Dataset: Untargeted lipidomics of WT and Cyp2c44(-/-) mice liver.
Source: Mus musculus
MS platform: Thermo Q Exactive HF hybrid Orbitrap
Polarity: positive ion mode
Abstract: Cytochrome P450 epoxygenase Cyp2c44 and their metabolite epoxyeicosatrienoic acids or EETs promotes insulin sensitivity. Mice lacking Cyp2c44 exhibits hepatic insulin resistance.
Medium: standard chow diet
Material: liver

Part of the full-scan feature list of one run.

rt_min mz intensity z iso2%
4.30 1051.579 4.6e6 1 19
4.30 1027.579 4.3e6 1 20
4.30 442.352 2.2e6 1 -
4.30 1003.578 1.1e6 1 -
4.31 448.341 4.7e6 1 -
4.31 548.344 2.7e6 1 -
4.31 548.273 1.3e6 1 -
4.31 468.389 1.3e6 - -
4.31 361.273 1.3e6 - -
4.35 414.336 8.1e6 1 -
4.35 592.372 2.6e6 1 -
4.35 512.415 1.0e6 - -
4.37 636.399 1.8e6 1 -
4.37 458.384 1.7e6 1 -
4.37 383.279 9.6e5 - -
4.39 566.321 4.7e6 1 -
4.39 1087.672 1.4e6 - -
4.39 582.295 1.1e6 - -
4.39 680.425 9.5e5 - -
4.40 424.342 6.6e6 1 -
4.40 367.284 1.5e6 1 -
4.42 340.321 6.5e6 1 -
4.42 321.279 1.2e6 - -
4.46 332.331 6.0e6 1 -
4.48 342.264 1.9e6 1 -
4.48 281.248 9.7e5 - -
4.49 528.307 9.5e6 1 -
4.51 1021.626 3.6e6 1 -
4.51 523.290 1.0e6 - -
4.53 542.321 8.3e6 1 -
4.53 1039.673 6.4e6 1 20
4.53 558.295 2.3e6 1 -
4.55 369.300 3.6e6 1 -
4.55 386.326 2.0e6 1 -
4.55 508.339 1.0e6 1 -
4.55 353.305 9.0e5 - -
4.57 412.341 1.3e6 - -
4.57 411.347 1.1e6 - -
4.57 500.394 9.5e5 1 -
4.59 570.356 7.7e6 1 -
